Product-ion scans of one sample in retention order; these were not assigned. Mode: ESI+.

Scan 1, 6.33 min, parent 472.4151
peaks = {121.0994: 12, 171.1173: 13, 218.1701: 13, 271.2026: 21, 382.3423: 18, 400.3627: 27, 411.3639: 48, 429.3740: 89, 430.3753: 23, 472.4173: 100}

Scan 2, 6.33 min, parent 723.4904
peaks = {383.1416: 10, 439.2086: 12, 495.2596: 19, 551.3282: 23, 552.3297: 10, 607.3920: 52, 608.3997: 19, 663.4557: 100, 664.4622: 37, 685.4379: 29}

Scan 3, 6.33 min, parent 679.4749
peaks = {108.0825: 7, 337.1048: 62, 338.1120: 19, 351.2256: 6, 365.1371: 100, 366.1360: 39, 367.1389: 5, 371.2354: 6, 468.3160: 5, 677.1180: 7}

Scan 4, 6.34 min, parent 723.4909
peaks = {495.2691: 17, 551.3298: 36, 552.3325: 11, 607.3962: 53, 608.3916: 22, 663.4537: 100, 664.4611: 54, 665.4675: 12, 685.4343: 27, 686.4438: 14}

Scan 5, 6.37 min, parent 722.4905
peaks = {495.2656: 24, 496.2701: 8, 551.3267: 31, 552.3333: 9, 607.3910: 41, 608.3943: 17, 663.4541: 100, 664.4597: 53, 665.4590: 9, 685.4341: 20}

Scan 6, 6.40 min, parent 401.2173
peaks = {163.0750: 13, 262.0482: 11, 352.6779: 100, 353.1832: 20, 353.6784: 41, 360.6810: 12, 367.9995: 14, 378.0035: 27, 399.2612: 13, 399.3088: 46}

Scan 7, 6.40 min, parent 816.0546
peaks = {273.1786: 4, 337.1023: 4, 479.2879: 4, 505.3315: 4, 740.7553: 4, 813.0895: 4, 813.5509: 4, 813.5989: 4, 813.6349: 5, 816.0637: 100}

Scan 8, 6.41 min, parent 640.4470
peaks = {163.1501: 6, 283.2629: 7, 301.2144: 7, 311.2943: 8, 411.3638: 12, 637.5518: 8, 638.4382: 6, 638.4946: 6, 638.5778: 10, 640.4486: 100}

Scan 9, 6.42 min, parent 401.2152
peaks = {163.0726: 18, 352.6769: 100, 353.6806: 36, 354.1781: 26, 354.6797: 22, 356.9843: 16, 360.1906: 21, 378.0032: 33, 389.7168: 24, 399.3074: 60}

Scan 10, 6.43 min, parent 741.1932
peaks = {299.0637: 100, 300.0651: 22, 355.0728: 22, 359.0270: 29, 415.0392: 26, 429.0906: 49, 430.0957: 21, 503.1084: 59, 504.1147: 25, 505.1020: 20}

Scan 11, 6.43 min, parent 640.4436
peaks = {144.0761: 4, 202.1240: 4, 272.2021: 5, 283.2599: 5, 324.1465: 4, 365.1460: 4, 612.8016: 4, 637.5367: 6, 638.5253: 5, 640.4427: 100}

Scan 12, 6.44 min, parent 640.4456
peaks = {117.0849: 3, 133.0839: 4, 185.1333: 5, 313.2937: 4, 319.6829: 3, 368.0392: 3, 471.3286: 4, 637.5556: 5, 638.4351: 4, 640.4438: 100}

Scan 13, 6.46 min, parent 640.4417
peaks = {115.1050: 5, 133.1046: 5, 147.0995: 5, 165.1620: 5, 229.1840: 5, 365.1347: 4, 397.3937: 5, 471.3295: 6, 638.4760: 7, 640.4419: 100}

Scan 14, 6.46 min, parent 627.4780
peaks = {115.1053: 15, 173.1531: 17, 214.1555: 16, 243.1708: 14, 311.1499: 12, 427.3087: 8, 542.0092: 11, 624.0349: 100, 625.0356: 13, 627.4824: 23}

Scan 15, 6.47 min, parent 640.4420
peaks = {129.0529: 8, 251.0412: 12, 256.0626: 7, 281.2570: 7, 325.1960: 9, 423.3582: 9, 637.4136: 10, 637.5393: 10, 638.6033: 9, 640.4450: 100}

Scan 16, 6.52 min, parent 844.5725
peaks = {101.0823: 7, 215.1421: 10, 233.1733: 13, 565.3606: 7, 841.5556: 7, 841.9289: 7, 842.2634: 8, 842.5507: 8, 842.5895: 7, 844.5807: 100}

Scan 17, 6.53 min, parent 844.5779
peaks = {99.0750: 6, 178.1259: 6, 621.4287: 6, 764.5125: 6, 841.5768: 14, 842.1028: 11, 842.2289: 7, 842.5598: 8, 842.9380: 8, 844.5829: 100}

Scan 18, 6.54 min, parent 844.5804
peaks = {186.1210: 7, 331.2187: 8, 337.1087: 6, 447.2815: 5, 795.5410: 5, 842.1164: 16, 842.2454: 6, 842.5919: 8, 842.6260: 7, 844.5820: 100}

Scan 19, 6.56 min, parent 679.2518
peaks = {99.0389: 3, 108.0818: 4, 233.1737: 4, 337.1060: 43, 338.1117: 7, 363.1705: 3, 365.1361: 100, 366.1402: 27, 675.4689: 3, 677.4777: 4}

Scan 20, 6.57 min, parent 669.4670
peaks = {117.0868: 18, 137.0986: 13, 201.1409: 9, 215.1566: 7, 281.2424: 9, 387.2471: 7, 643.6163: 9, 667.5092: 14, 667.5524: 14, 669.4655: 100}

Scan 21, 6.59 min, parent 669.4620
peaks = {174.1543: 6, 186.1268: 4, 195.8029: 6, 214.1602: 4, 281.1395: 5, 313.2716: 5, 666.9841: 7, 667.5003: 6, 667.5454: 6, 669.4649: 100}

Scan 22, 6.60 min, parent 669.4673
peaks = {87.0397: 6, 117.0881: 9, 173.1499: 5, 175.1115: 5, 243.1711: 5, 337.1029: 8, 596.8815: 4, 667.3985: 7, 667.6408: 4, 669.4653: 100}

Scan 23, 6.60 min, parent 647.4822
peaks = {87.0381: 4, 115.1074: 11, 117.0865: 21, 173.1508: 9, 175.1297: 10, 231.1896: 5, 233.1727: 5, 337.1044: 100, 338.1039: 13, 647.4809: 4}

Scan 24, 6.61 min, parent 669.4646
peaks = {115.0968: 5, 175.1150: 7, 186.0528: 5, 243.1730: 6, 244.1639: 6, 261.1382: 5, 323.1134: 6, 622.5670: 5, 666.5071: 6, 669.4661: 100}

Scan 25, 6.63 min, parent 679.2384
peaks = {175.1297: 4, 337.1036: 48, 338.1091: 13, 339.3012: 3, 365.1365: 100, 366.1375: 23, 367.1414: 3, 367.1710: 4, 677.3312: 3, 677.4702: 6}

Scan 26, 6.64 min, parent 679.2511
peaks = {117.0896: 2, 137.1038: 2, 195.1478: 2, 267.1495: 3, 337.1053: 51, 338.1080: 7, 365.1363: 100, 366.1405: 24, 367.1436: 6, 677.4891: 2}

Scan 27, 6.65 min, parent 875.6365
peaks = {175.1303: 8, 217.1031: 19, 232.1146: 8, 306.2065: 8, 747.0372: 8, 871.6854: 8, 872.6135: 9, 873.6018: 44, 874.1100: 22, 875.6405: 100}

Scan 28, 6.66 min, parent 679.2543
peaks = {115.0735: 2, 117.0873: 4, 244.1656: 3, 337.1050: 40, 338.1103: 15, 365.1368: 100, 366.1344: 22, 367.1452: 5, 367.1766: 2, 677.4794: 3}

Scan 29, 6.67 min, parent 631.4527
peaks = {137.1039: 4, 175.1320: 5, 337.0996: 6, 345.2059: 3, 366.1294: 4, 403.2460: 7, 441.2637: 3, 546.3751: 4, 628.5098: 7, 631.4542: 100}

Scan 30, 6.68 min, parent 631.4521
peaks = {185.7766: 2, 281.1066: 2, 403.2444: 8, 573.7348: 2, 588.5601: 2, 592.4515: 2, 593.5458: 2, 629.2641: 4, 629.3869: 2, 631.4548: 100}

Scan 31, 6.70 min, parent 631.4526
peaks = {91.0554: 2, 95.0810: 2, 108.0839: 3, 302.7060: 3, 337.1072: 3, 501.0094: 2, 573.4230: 2, 607.3787: 2, 628.5019: 3, 631.4528: 100}

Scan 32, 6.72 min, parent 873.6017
peaks = {217.1025: 10, 249.1488: 5, 273.1877: 8, 302.2100: 5, 409.2735: 6, 679.4742: 5, 870.3826: 7, 870.9845: 9, 871.6161: 10, 873.6011: 100}

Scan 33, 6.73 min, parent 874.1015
peaks = {115.0701: 8, 186.1194: 13, 213.1492: 8, 217.1037: 9, 584.9024: 7, 863.1022: 6, 871.1255: 16, 872.1384: 9, 872.5931: 27, 874.1034: 100}

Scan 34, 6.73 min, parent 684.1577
peaks = {108.0821: 42, 115.0714: 28, 117.0876: 67, 137.1031: 39, 175.1328: 100, 233.1711: 30, 338.1053: 36, 365.1373: 38, 366.1404: 38, 367.1425: 26}

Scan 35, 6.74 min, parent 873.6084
peaks = {221.9889: 4, 248.1654: 4, 340.1031: 7, 360.7429: 4, 563.3912: 4, 859.8400: 4, 867.2892: 4, 871.1303: 10, 871.6064: 4, 873.6067: 100}

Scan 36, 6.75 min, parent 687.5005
peaks = {99.0770: 29, 108.0829: 59, 115.0733: 45, 117.0851: 100, 137.1035: 48, 166.1245: 37, 175.1315: 77, 233.1749: 40, 254.1771: 22, 685.4394: 29}

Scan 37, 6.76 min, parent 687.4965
peaks = {101.0924: 24, 108.0825: 40, 115.0713: 38, 117.0886: 100, 137.1042: 44, 157.1205: 33, 166.1261: 56, 175.1314: 45, 195.1495: 30, 233.1735: 41}

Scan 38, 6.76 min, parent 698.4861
peaks = {175.1327: 13, 233.1751: 15, 247.8304: 12, 267.1765: 18, 371.2470: 8, 409.2764: 10, 447.2921: 15, 467.3061: 14, 696.7399: 9, 698.4865: 100}

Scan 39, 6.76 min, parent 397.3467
peaks = {83.0797: 9, 145.1002: 11, 217.1549: 11, 221.1142: 9, 248.9949: 9, 325.9836: 11, 337.1035: 9, 376.9904: 12, 395.3670: 19, 397.3506: 100}

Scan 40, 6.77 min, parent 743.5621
peaks = {87.0394: 8, 115.0724: 7, 117.0884: 9, 137.0999: 6, 175.1311: 20, 233.1707: 7, 391.9876: 6, 739.6019: 13, 740.6023: 8, 743.5648: 100}

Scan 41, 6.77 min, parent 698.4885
peaks = {175.1321: 17, 305.8745: 13, 337.1006: 14, 409.2665: 12, 438.2893: 20, 583.3930: 15, 678.4349: 10, 696.0146: 11, 696.5051: 11, 698.4842: 100}

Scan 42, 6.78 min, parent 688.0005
peaks = {99.0752: 25, 108.0794: 23, 117.0864: 100, 137.1074: 36, 157.1206: 27, 173.1508: 22, 175.1276: 48, 233.1757: 21, 291.2156: 36, 685.4365: 43}

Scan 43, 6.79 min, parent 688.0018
peaks = {108.0827: 54, 117.0872: 100, 137.1059: 23, 166.1248: 39, 173.1490: 33, 175.1313: 93, 214.1540: 25, 233.1728: 81, 262.1960: 25, 685.4363: 37}

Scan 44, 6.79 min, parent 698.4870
peaks = {108.0830: 12, 117.0881: 11, 173.1502: 12, 233.1737: 14, 371.2408: 11, 409.2689: 24, 438.2940: 16, 496.3382: 18, 696.0076: 14, 698.4835: 100}

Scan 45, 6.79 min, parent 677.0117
peaks = {115.0781: 3, 117.0890: 6, 205.1581: 2, 244.1649: 3, 292.2065: 2, 337.1045: 41, 365.1349: 100, 366.1410: 12, 390.0511: 2, 593.6323: 2}

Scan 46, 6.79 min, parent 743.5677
peaks = {117.0868: 28, 137.1048: 18, 166.1270: 14, 175.1353: 19, 255.1148: 10, 332.9580: 9, 383.1898: 8, 703.7178: 9, 740.6229: 11, 743.5685: 100}

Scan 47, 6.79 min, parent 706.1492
peaks = {108.0808: 8, 115.0725: 6, 233.1720: 12, 365.1375: 100, 366.1411: 18, 467.3155: 6, 497.3501: 6, 698.9979: 7, 703.5884: 5, 706.1475: 51}

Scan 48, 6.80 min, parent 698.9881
peaks = {117.0865: 21, 157.1111: 16, 186.1231: 16, 244.1640: 29, 247.8286: 14, 267.1756: 19, 302.2106: 20, 438.2903: 18, 525.3484: 13, 698.9881: 100}

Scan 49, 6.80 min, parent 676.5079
peaks = {115.1077: 3, 117.0874: 8, 173.1497: 5, 175.1352: 4, 227.1991: 4, 233.1711: 4, 337.1058: 50, 338.1030: 5, 365.1362: 100, 366.1411: 13}

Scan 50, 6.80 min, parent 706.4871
peaks = {117.0882: 7, 175.1334: 9, 193.7714: 8, 213.7898: 7, 322.2105: 7, 337.0989: 9, 365.1359: 100, 366.1380: 16, 496.3280: 10, 706.4877: 52}

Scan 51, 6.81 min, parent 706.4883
peaks = {87.0403: 9, 117.0870: 13, 175.1304: 9, 233.1773: 8, 337.1027: 9, 365.1378: 97, 366.1451: 31, 467.3093: 8, 704.8358: 12, 706.4828: 100}

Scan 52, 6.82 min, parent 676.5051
peaks = {117.0876: 6, 173.1564: 7, 175.1360: 7, 228.2063: 7, 337.1053: 53, 338.1054: 6, 338.1551: 4, 339.1174: 4, 365.1343: 100, 366.1420: 14}

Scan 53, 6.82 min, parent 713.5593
peaks = {117.0897: 12, 218.1071: 8, 291.2134: 9, 292.8980: 10, 365.1453: 8, 581.4247: 8, 710.6071: 9, 711.0956: 8, 711.5810: 13, 713.5530: 100}

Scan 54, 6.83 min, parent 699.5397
peaks = {108.0849: 7, 175.1313: 12, 247.8284: 13, 305.8721: 8, 337.1124: 7, 467.3095: 13, 468.3112: 7, 496.8368: 7, 525.8471: 7, 699.5330: 100}

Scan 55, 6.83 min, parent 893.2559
peaks = {299.0599: 39, 355.0707: 100, 356.0675: 41, 359.0244: 39, 371.1020: 57, 372.1022: 52, 373.0774: 29, 373.1024: 26, 429.0873: 47, 445.1227: 29}

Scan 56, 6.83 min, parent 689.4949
peaks = {81.0251: 64, 99.0761: 98, 117.0889: 95, 166.1266: 80, 173.1521: 84, 175.1324: 100, 185.1264: 62, 195.7997: 91, 215.1446: 70, 505.3286: 70}

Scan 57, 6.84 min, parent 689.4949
peaks = {108.0813: 12, 117.0875: 21, 137.1040: 12, 175.1309: 22, 186.1215: 21, 195.1468: 16, 215.1479: 20, 233.1729: 17, 686.4436: 19, 689.4952: 100}

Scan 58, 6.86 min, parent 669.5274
peaks = {91.0507: 11, 107.0824: 8, 218.8753: 8, 228.2066: 8, 233.1499: 18, 269.2473: 28, 366.1532: 12, 666.2070: 9, 667.4970: 11, 669.5281: 100}

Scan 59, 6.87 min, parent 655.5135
peaks = {177.1081: 5, 293.1679: 4, 337.1028: 72, 338.1085: 76, 339.1182: 12, 485.3494: 5, 613.4197: 4, 653.3254: 4, 653.4849: 5, 655.5093: 100}

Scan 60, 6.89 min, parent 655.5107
peaks = {234.0867: 4, 265.1667: 4, 337.1035: 100, 338.1111: 76, 339.1160: 13, 530.8434: 4, 652.5837: 4, 652.7693: 4, 653.1735: 5, 655.5167: 75}

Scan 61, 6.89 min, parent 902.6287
peaks = {117.0872: 7, 177.1076: 6, 209.0717: 7, 365.1410: 6, 563.3729: 7, 898.1850: 7, 900.2977: 12, 900.7520: 7, 900.9498: 7, 902.6218: 100}

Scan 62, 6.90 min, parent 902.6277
peaks = {157.1193: 7, 165.1156: 6, 194.1227: 6, 332.2357: 6, 365.1393: 6, 458.2460: 7, 898.9665: 6, 900.2804: 8, 900.6353: 11, 902.6209: 100}

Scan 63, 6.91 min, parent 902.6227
peaks = {233.1818: 8, 244.1637: 12, 389.1912: 8, 389.2566: 7, 899.6864: 9, 900.1432: 26, 900.2903: 12, 900.6360: 11, 900.6923: 7, 902.6235: 100}

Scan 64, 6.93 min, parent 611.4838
peaks = {138.1076: 8, 141.0907: 8, 142.9880: 6, 295.1628: 8, 297.1430: 7, 337.1061: 11, 609.3981: 14, 609.4953: 9, 609.7461: 32, 611.4860: 100}

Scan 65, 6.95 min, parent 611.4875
peaks = {196.0714: 47, 215.1391: 53, 249.1753: 48, 268.1669: 47, 310.3566: 52, 337.1056: 92, 441.2533: 55, 608.5715: 45, 609.4151: 89, 609.7283: 100}

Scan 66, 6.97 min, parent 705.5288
peaks = {108.0821: 13, 115.1063: 10, 117.0851: 11, 175.1319: 7, 227.2042: 10, 234.1718: 7, 365.1354: 100, 366.1465: 13, 474.8309: 6, 541.3765: 6}

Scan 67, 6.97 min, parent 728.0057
peaks = {197.1245: 13, 337.1116: 15, 461.3236: 14, 664.4571: 17, 665.4678: 16, 685.4438: 21, 686.4355: 20, 725.6062: 16, 726.5039: 13, 728.0093: 100}

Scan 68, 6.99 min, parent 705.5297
peaks = {101.0908: 5, 117.0877: 10, 118.0887: 12, 157.1201: 7, 175.1295: 14, 195.0962: 6, 233.1678: 8, 365.1367: 100, 366.1453: 12, 367.1460: 6}

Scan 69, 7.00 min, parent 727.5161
peaks = {91.0508: 20, 262.2554: 20, 608.3851: 24, 663.4518: 17, 664.4551: 36, 665.4575: 21, 686.4728: 18, 725.4855: 25, 725.5900: 20, 727.5104: 100}

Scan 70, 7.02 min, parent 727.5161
peaks = {91.0547: 10, 149.0390: 10, 634.6570: 10, 664.4683: 18, 665.4844: 14, 686.4329: 12, 725.4999: 43, 725.5880: 28, 725.8234: 28, 727.5067: 100}

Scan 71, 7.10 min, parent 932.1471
peaks = {228.8154: 13, 244.1714: 13, 292.2371: 13, 447.8034: 20, 621.2950: 14, 771.5244: 15, 911.6480: 14, 929.1645: 22, 929.6711: 13, 932.1477: 100}

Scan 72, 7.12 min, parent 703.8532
peaks = {108.0811: 11, 117.0904: 15, 166.1253: 9, 233.1712: 14, 261.1294: 9, 291.2245: 10, 337.0976: 14, 365.1363: 100, 366.1357: 18, 568.8038: 7}

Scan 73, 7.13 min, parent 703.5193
peaks = {87.0400: 19, 99.0748: 27, 108.0793: 11, 117.0875: 43, 137.1052: 20, 175.1319: 49, 176.1333: 14, 337.1093: 17, 365.1355: 100, 429.2827: 18}

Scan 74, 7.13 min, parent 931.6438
peaks = {260.1341: 10, 266.8347: 10, 360.2489: 9, 554.3691: 9, 563.3577: 10, 641.9377: 12, 887.5428: 9, 929.1617: 10, 929.6672: 14, 931.6452: 100}

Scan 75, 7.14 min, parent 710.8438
peaks = {87.0390: 14, 108.0797: 8, 117.0942: 7, 137.1059: 10, 157.1202: 11, 175.1340: 11, 215.1485: 15, 365.1354: 100, 366.1411: 40, 447.2971: 12}

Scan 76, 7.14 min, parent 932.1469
peaks = {204.1498: 13, 292.2193: 12, 365.1261: 12, 476.8260: 11, 846.1157: 15, 906.1584: 12, 911.6257: 14, 929.6776: 19, 930.1777: 13, 932.1384: 100}

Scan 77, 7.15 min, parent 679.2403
peaks = {172.0629: 2, 337.0585: 2, 337.1050: 50, 338.1034: 11, 345.2369: 2, 365.1360: 100, 365.1986: 3, 366.1403: 27, 367.1398: 4, 507.6660: 2}

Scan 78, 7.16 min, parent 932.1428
peaks = {248.9642: 11, 267.1132: 10, 337.2328: 12, 353.1876: 15, 554.3707: 11, 833.9966: 11, 871.9281: 13, 912.6562: 11, 929.1671: 14, 932.1471: 100}

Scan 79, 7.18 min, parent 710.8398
peaks = {87.0396: 16, 108.0843: 19, 117.0869: 34, 259.8430: 11, 337.1077: 10, 365.0167: 12, 365.1368: 100, 366.1414: 32, 367.1424: 14, 695.4861: 10}

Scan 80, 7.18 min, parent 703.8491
peaks = {117.0887: 28, 137.1057: 10, 166.1234: 11, 175.1324: 19, 248.1607: 12, 291.2197: 11, 325.2336: 11, 365.1349: 100, 366.1410: 12, 407.3047: 11}

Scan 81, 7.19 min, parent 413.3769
peaks = {109.0616: 18, 123.1140: 8, 185.1144: 8, 191.0711: 9, 201.0406: 8, 241.2008: 8, 273.1118: 8, 340.0153: 9, 352.0576: 11, 413.3809: 100}

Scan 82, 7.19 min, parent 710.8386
peaks = {99.0803: 15, 117.0874: 15, 137.1033: 12, 175.1320: 18, 186.1224: 14, 215.1490: 17, 233.2027: 11, 365.1375: 100, 366.1417: 45, 505.3309: 15}

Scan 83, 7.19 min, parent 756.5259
peaks = {97.0985: 9, 165.0971: 9, 233.1742: 11, 281.0692: 9, 295.2289: 10, 427.4114: 9, 553.8661: 9, 736.6310: 11, 752.7887: 8, 756.5297: 100}

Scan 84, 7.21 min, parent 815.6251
peaks = {89.0533: 8, 175.1005: 8, 237.9852: 7, 410.0171: 11, 427.2333: 9, 612.3852: 8, 655.6313: 10, 685.2455: 7, 811.6621: 8, 815.6191: 100}

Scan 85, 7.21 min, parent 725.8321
peaks = {175.1292: 12, 186.1217: 13, 364.2464: 16, 409.2694: 14, 560.3473: 16, 607.3876: 13, 608.3953: 16, 663.4471: 40, 664.4511: 29, 725.8274: 100}

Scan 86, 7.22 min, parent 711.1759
peaks = {99.0745: 20, 117.0848: 22, 157.1206: 15, 175.1304: 28, 186.1213: 17, 215.8154: 15, 244.1642: 18, 365.1363: 100, 366.1407: 36, 505.3378: 15}

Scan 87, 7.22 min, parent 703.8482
peaks = {99.0745: 19, 108.0823: 13, 115.0721: 8, 117.0884: 21, 175.1303: 28, 195.1439: 9, 204.1497: 12, 233.1723: 7, 365.1361: 100, 366.1377: 21}

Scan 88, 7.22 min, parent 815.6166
peaks = {118.0888: 12, 302.2021: 10, 342.7995: 34, 636.5816: 11, 637.5861: 12, 654.6054: 23, 664.4741: 11, 794.5334: 10, 812.4854: 10, 815.6183: 100}

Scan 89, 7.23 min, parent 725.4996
peaks = {447.2854: 29, 495.2689: 26, 551.3272: 27, 552.3359: 37, 607.3927: 30, 663.4509: 53, 664.4596: 62, 685.4268: 29, 723.8212: 28, 725.4975: 100}

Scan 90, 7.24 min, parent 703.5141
peaks = {99.0774: 17, 115.0717: 27, 117.0866: 23, 157.1195: 12, 175.1299: 45, 204.1526: 13, 233.1723: 33, 251.1944: 15, 365.1357: 100, 484.3534: 12}

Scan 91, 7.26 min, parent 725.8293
peaks = {337.1028: 12, 387.1618: 11, 438.2951: 11, 551.3370: 18, 607.3921: 31, 608.3867: 12, 663.4540: 30, 664.4546: 26, 685.4355: 18, 725.8273: 100}

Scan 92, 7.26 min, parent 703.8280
peaks = {87.0388: 21, 99.0737: 10, 115.0704: 15, 166.1262: 9, 175.1291: 36, 195.1489: 16, 233.1751: 17, 314.1330: 8, 365.1357: 100, 366.1407: 32}

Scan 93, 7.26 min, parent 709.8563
peaks = {87.0347: 9, 99.0756: 13, 166.1264: 12, 195.1516: 9, 222.7885: 11, 233.1748: 12, 365.1376: 100, 366.1423: 18, 367.1417: 10, 563.3779: 8}

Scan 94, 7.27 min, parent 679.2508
peaks = {197.0844: 2, 283.2613: 2, 337.1041: 46, 338.1100: 11, 339.1123: 2, 365.1358: 100, 366.1386: 27, 367.1374: 3, 367.1730: 2, 677.4467: 2}

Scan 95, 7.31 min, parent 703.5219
peaks = {87.0422: 16, 99.0751: 16, 108.0823: 28, 115.0707: 17, 117.0866: 18, 159.1358: 13, 175.1272: 15, 233.1765: 27, 365.1347: 100, 366.1431: 17}

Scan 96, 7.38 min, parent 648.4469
peaks = {95.0770: 2, 102.1042: 2, 133.0878: 2, 157.1136: 2, 297.0828: 2, 335.1606: 2, 337.1039: 100, 338.1077: 15, 380.2487: 2, 648.4415: 9}

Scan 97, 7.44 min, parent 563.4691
peaks = {209.1162: 23, 237.1125: 30, 281.2944: 28, 282.2799: 100, 283.2792: 18, 293.1745: 21, 309.3265: 13, 310.3107: 74, 311.3152: 18, 563.4722: 16}

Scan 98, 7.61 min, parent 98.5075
peaks = {83.9959: 6, 86.9996: 100, 89.9478: 5, 90.9418: 6, 96.0042: 28, 97.0052: 6}

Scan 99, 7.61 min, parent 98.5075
peaks = {77.9945: 3, 86.0012: 13, 86.9993: 100, 87.9969: 4, 90.9421: 8, 95.0085: 9, 96.0046: 92}

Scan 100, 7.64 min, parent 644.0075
peaks = {326.9189: 7, 329.7760: 7, 405.0260: 11, 485.7737: 8, 531.7053: 9, 534.1869: 8, 539.3585: 11, 557.3371: 9, 575.5210: 7, 644.0052: 100}

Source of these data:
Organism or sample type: Homo sapiens
MS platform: maXis
Material: skin
Clinical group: healthy
Data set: DrugMetabolism
